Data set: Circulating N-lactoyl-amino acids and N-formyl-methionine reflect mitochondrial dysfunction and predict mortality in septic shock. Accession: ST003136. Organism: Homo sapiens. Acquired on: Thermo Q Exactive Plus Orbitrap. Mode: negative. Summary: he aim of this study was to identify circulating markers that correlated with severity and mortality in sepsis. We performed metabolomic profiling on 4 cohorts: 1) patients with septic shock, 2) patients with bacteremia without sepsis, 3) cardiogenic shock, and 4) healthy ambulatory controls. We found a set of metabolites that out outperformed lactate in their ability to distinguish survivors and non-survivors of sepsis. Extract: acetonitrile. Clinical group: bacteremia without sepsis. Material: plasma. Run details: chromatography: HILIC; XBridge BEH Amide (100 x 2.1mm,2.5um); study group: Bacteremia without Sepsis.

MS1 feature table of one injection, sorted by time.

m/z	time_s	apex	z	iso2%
161.082	225	7.1e5	-	-
214.077	225	7.0e5	-	-
158.082	225	6.9e5	1	-
79.957	225	6.8e5	-	-
180.012	225	6.6e5	-	-
129.056	225	5.4e5	-	-
220.114	225	5.3e5	-	-
283.264	225	4.8e5	1	-
347.047	225	4.7e5	1	37
279.233	225	4.5e5	1	-
151.007	225	4.1e5	-	-
129.036	225	3.8e5	-	-
309.055	225	3.7e5	-	-
281.249	225	3.3e5	1	-
327.072	225	3.2e5	-	-
167.046	225	2.7e5	-	-
125.991	225	2.7e5	-	-
106.981	225	2.4e5	-	-
181.020	225	2.2e5	-	-
112.015	225	2.2e5	-	-
255.160	225	2.2e5	-	-
217.035	225	2.2e5	-	-
172.062	225	2.1e5	-	-
186.113	225	2.1e5	-	-
210.033	225	1.7e5	-	-
361.151	225	1.7e5	-	-
251.021	225	1.6e5	-	-
183.139	225	1.6e5	-	-
234.080	225	1.6e5	-	-
188.093	225	1.6e5	-	-
83.014	225	1.6e5	-	-
152.002	225	1.5e5	-	-
224.056	225	1.4e5	-	-
143.035	225	1.3e5	-	-
254.040	225	1.3e5	-	-
277.096	225	1.2e5	-	-
99.045	225	1.2e5	-	-
453.042	225	1.2e5	-	-
185.082	225	1.2e5	-	-
143.071	225	1.2e5	-	-
189.004	225	1.1e5	-	-
132.868	225	1.1e5	-	-
92.975	225	1.1e5	-	-
139.017	225	1.1e5	-	-
284.991	225	1.1e5	-	-
157.062	225	1.0e5	-	-
250.024	225	9.4e4	-	-
269.212	225	9.1e4	-	-
156.030	225	8.7e4	-	-
171.103	225	8.7e4	-	-
838.006	225	8.7e4	-	-
121.044	225	8.6e4	-	-
157.050	225	8.1e4	-	-
156.067	225	8.0e4	-	-
332.017	225	7.5e4	-	-
90.011	225	7.4e4	-	-
138.020	225	7.4e4	-	-
123.020	225	6.8e4	-	-
295.228	225	4.7e4	-	-
139.051	225	4.5e4	-	-
132.030	225	4.4e4	-	-
305.249	225	4.0e4	-	-
115.040	226	5.7e5	-	-
159.030	226	5.4e5	-	-
180.034	226	4.9e5	-	-
74.025	226	4.5e5	-	-
144.030	226	4.2e5	-	-
111.045	226	2.7e5	-	-
99.009	226	2.3e5	-	-
253.083	226	1.9e5	-	-
72.993	226	1.8e5	-	-
231.992	226	1.8e5	-	-
112.040	226	1.7e5	-	-
321.155	226	1.4e5	-	-
157.087	226	1.3e5	-	-
307.052	226	1.2e5	-	-
155.046	226	1.2e5	-	-
134.865	226	6.9e4	-	-
113.061	226	5.6e4	-	-
141.031	226	5.4e4	-	-
241.217	226	4.7e4	-	-
297.243	226	4.4e4	-	-
330.919	227	5.1e5	1	-
150.056	227	3.6e5	-	-
305.055	227	3.6e5	-	-
164.023	227	2.1e5	-	-
479.229	227	2.0e5	-	-
139.007	227	1.9e5	-	-
158.046	227	1.3e5	-	-
243.160	227	1.2e5	-	-
500.279	227	1.2e5	-	-
314.905	227	1.2e5	-	-
329.923	227	1.1e5	-	-
278.938	227	1.0e5	-	-
110.036	227	9.2e4	-	-
91.051	227	8.8e4	-	-
190.018	227	6.6e4	-	-
220.887	227	6.5e4	-	-
356.915	227	5.8e4	-	-
140.035	227	4.9e4	-	-
230.022	228	7.8e5	-	-
93.035	228	4.9e5	-	-
495.037	228	4.5e5	1	64
253.145	228	3.0e5	1	-
232.020	228	2.5e5	-	-
366.065	228	1.4e5	-	-
191.056	228	1.4e5	-	-
325.165	228	1.2e5	-	-
239.040	228	1.1e5	-	-
168.041	228	1.0e5	-	-
289.189	228	9.4e4	-	-
118.041	228	8.3e4	-	-
327.162	228	7.1e4	-	-
311.912	228	6.8e4	-	-
118.969	228	4.7e4	-	-
267.045	229	8.5e5	1	-
207.014	229	5.5e5	-	-
233.084	229	4.2e5	-	-
236.103	229	3.9e5	-	-
137.024	229	3.2e5	-	-
163.007	229	2.7e5	-	-
312.908	229	2.4e5	-	-
223.055	229	1.8e5	-	-
232.976	229	1.8e5	-	-
303.021	229	1.6e5	-	-
311.517	229	1.5e5	-	-
328.998	229	1.4e5	-	-
206.017	229	1.3e5	-	-
232.087	229	1.1e5	-	-
259.013	229	1.0e5	-	-
143.131	229	1.0e5	-	-
235.106	229	9.2e4	-	-
398.850	231	8.3e5	-	-
262.039	231	7.6e5	-	-
164.840	231	7.5e5	-	-
315.042	231	5.7e5	1	-
210.932	231	4.7e5	-	-
181.072	231	4.6e5	-	-
624.041	231	4.4e5	-	-
273.146	231	3.5e5	-	-
251.094	231	3.1e5	-	-
166.835	231	3.1e5	-	-
121.051	231	2.7e5	-	-
303.002	231	2.7e5	-	-
202.072	231	2.4e5	-	-
226.024	231	2.2e5	-	-
100.023	231	2.1e5	-	-
343.995	231	1.8e5	-	-
242.044	231	1.8e5	-	-
182.950	231	1.7e5	-	-
261.001	231	1.6e5	-	-
168.832	231	1.3e5	-	-
248.064	231	1.2e5	-	-
144.012	231	1.2e5	-	-
597.364	231	1.2e5	-	-
209.934	231	9.9e4	-	-
357.083	231	9.3e4	-	-
159.845	231	7.9e4	-	-
132.946	231	5.6e4	-	-
267.073	232	7.9e5	-	-
144.103	232	7.5e5	1	-
152.884	232	7.2e5	-	-
193.035	232	6.3e5	-	-
648.739	232	5.8e5	-	-
220.971	232	5.3e5	-	-
160.935	232	4.8e5	-	-
303.050	232	4.6e5	-	-
511.291	232	4.6e5	-	-
98.967	232	4.5e5	-	-
276.978	232	4.1e5	-	-
213.017	232	3.9e5	-	-
208.092	232	3.8e5	-	-
115.015	232	3.1e5	-	-
219.037	232	3.1e5	-	-
154.881	232	2.7e5	-	-
312.948	232	2.5e5	-	-
181.000	232	2.4e5	-	-
222.968	232	2.3e5	-	-
481.887	232	2.2e5	-	-
175.025	232	2.2e5	-	-
113.024	232	2.2e5	-	-
345.165	232	2.2e5	-	-
238.913	232	2.0e5	-	-
332.077	232	1.9e5	-	-
239.129	232	1.8e5	-	-
278.975	232	1.8e5	-	-
672.718	232	1.7e5	-	-
195.906	232	1.5e5	-	-
166.984	232	1.5e5	-	-
117.929	232	1.5e5	-	-
187.061	232	1.3e5	-	-
159.939	232	1.2e5	-	-
284.024	232	1.1e5	-	-
176.961	232	1.1e5	-	-
186.077	232	1.1e5	-	-
221.034	232	1.1e5	-	-
275.982	232	1.0e5	-	-
110.025	232	1.0e5	-	-
167.837	232	1.0e5	-	-
157.037	232	9.9e4	-	-
